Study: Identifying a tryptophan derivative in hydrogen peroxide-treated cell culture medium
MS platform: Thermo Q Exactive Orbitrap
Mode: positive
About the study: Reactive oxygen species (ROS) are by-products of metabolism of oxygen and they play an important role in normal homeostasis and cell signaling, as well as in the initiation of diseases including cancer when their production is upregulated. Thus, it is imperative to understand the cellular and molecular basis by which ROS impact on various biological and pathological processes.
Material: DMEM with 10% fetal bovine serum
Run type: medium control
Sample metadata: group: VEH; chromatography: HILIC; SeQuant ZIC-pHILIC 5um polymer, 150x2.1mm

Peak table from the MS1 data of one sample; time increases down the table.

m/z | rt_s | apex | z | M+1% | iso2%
74.085 | 10 | 1.5e5 | - | - | -
610.183 | 10 | 1.1e5 | - | - | -
207.158 | 10 | 9.6e4 | - | - | -
230.138 | 10 | 7.7e4 | - | - | -
237.169 | 10 | 7.3e4 | - | - | -
282.190 | 10 | 6.6e4 | - | - | -
90.076 | 10 | 5.9e4 | - | - | -
154.122 | 10 | 4.7e4 | - | - | -
83.047 | 10 | 4.5e4 | - | - | -
75.094 | 10 | 2.8e4 | - | - | -
155.154 | 10 | 2.8e4 | - | - | -
136.076 | 10 | 2.7e4 | - | - | -
130.159 | 12 | 2.3e5 | - | - | -
151.096 | 12 | 1.0e5 | - | - | -
230.174 | 12 | 4.3e4 | - | - | -
193.143 | 12 | 4.2e4 | - | - | -
213.148 | 12 | 3.9e4 | - | - | -
117.102 | 12 | 3.2e4 | - | - | -
107.967 | 12 | 2.8e4 | - | - | -
97.040 | 12 | 2.8e4 | - | - | -
202.143 | 14 | 2.5e5 | 1 | 9 | -
216.159 | 14 | 5.9e4 | - | - | -
218.153 | 14 | 4.5e4 | - | - | -
168.123 | 14 | 3.9e4 | - | - | -
199.132 | 14 | 3.6e4 | - | - | -
195.137 | 14 | 2.8e4 | - | - | -
453.172 | 14 | 2.6e4 | - | - | -
102.092 | 15 | 2.8e5 | - | - | -
167.106 | 15 | 2.2e5 | 1 | 7 | -
228.232 | 15 | 6.7e4 | - | - | -
89.071 | 15 | 5.3e4 | - | - | -
181.122 | 15 | 4.6e4 | - | - | -
153.091 | 15 | 4.0e4 | - | - | -
536.164 | 17 | 1.3e5 | 1 | 37 | 24
123.055 | 17 | 1.1e5 | - | - | -
185.117 | 17 | 1.1e5 | - | - | -
171.101 | 17 | 3.7e4 | - | - | -
213.159 | 17 | 2.9e4 | - | - | -
320.242 | 17 | 2.7e4 | - | - | -
185.153 | 17 | 2.6e4 | - | - | -
95.086 | 19 | 4.5e4 | - | - | -
188.127 | 19 | 4.1e4 | - | - | -
102.055 | 21 | 9.5e4 | - | - | -
97.065 | 21 | 4.7e4 | - | - | -
199.169 | 21 | 4.4e4 | - | - | -
186.185 | 21 | 3.7e4 | - | - | -
171.138 | 21 | 2.6e4 | - | - | -
299.109 | 22 | 4.5e4 | - | - | -
74.086 | 22 | 4.4e4 | - | - | -
405.199 | 23 | 3.6e4 | - | - | -
327.007 | 25 | 3.0e4 | - | - | -
234.917 | 25 | 2.9e4 | - | - | -
212.150 | 27 | 2.7e4 | - | - | -
329.004 | 28 | 3.1e4 | - | - | -
163.133 | 30 | 2.3e5 | 1 | 6 | -
304.247 | 30 | 4.0e4 | - | - | -
180.159 | 30 | 3.7e4 | - | - | -
295.209 | 30 | 2.7e4 | - | - | -
212.040 | 39 | 3.4e4 | - | - | -
212.038 | 42 | 3.8e4 | - | - | -
256.107 | 43 | 2.6e4 | - | - | -
187.126 | 47 | 6.5e4 | - | - | -
212.151 | 47 | 3.9e4 | - | - | -
74.109 | 47 | 3.8e4 | - | - | -
127.073 | 51 | 3.5e4 | - | - | -
292.074 | 52 | 3.5e4 | - | - | -
662.499 | 57 | 5.4e4 | - | - | -
168.946 | 57 | 5.1e4 | - | - | -
241.154 | 57 | 4.0e4 | - | - | -
74.085 | 59 | 3.3e4 | - | - | -
139.050 | 63 | 6.4e4 | - | - | -
135.117 | 63 | 3.5e4 | - | - | -
125.082 | 69 | 3.3e5 | - | - | -
114.066 | 69 | 2.3e5 | - | - | -
117.066 | 69 | 2.2e5 | - | - | -
126.066 | 69 | 2.1e5 | - | - | -
128.082 | 69 | 1.9e5 | - | - | -
136.087 | 69 | 1.9e5 | - | - | -
151.098 | 69 | 1.8e5 | - | - | -
152.082 | 69 | 1.4e5 | - | - | -
156.077 | 69 | 1.4e5 | - | - | -
154.097 | 69 | 1.4e5 | - | - | -
123.067 | 69 | 1.3e5 | - | - | -
167.092 | 69 | 1.3e5 | - | - | -
179.092 | 69 | 1.3e5 | - | - | -
155.092 | 69 | 1.3e5 | - | - | -
138.066 | 69 | 1.2e5 | - | - | -
100.051 | 69 | 1.2e5 | - | - | -
141.077 | 69 | 1.2e5 | - | - | -
153.077 | 69 | 9.5e4 | - | - | -
170.092 | 69 | 9.1e4 | - | - | -
163.098 | 69 | 9.1e4 | - | - | -
165.077 | 69 | 8.7e4 | - | - | -
115.087 | 69 | 8.5e4 | - | - | -
139.098 | 69 | 7.9e4 | - | - | -
193.108 | 69 | 7.3e4 | - | - | -
145.097 | 69 | 6.8e4 | - | - | -
181.108 | 69 | 6.4e4 | - | - | -
108.056 | 69 | 6.2e4 | - | - | -
142.097 | 69 | 6.2e4 | - | - | -
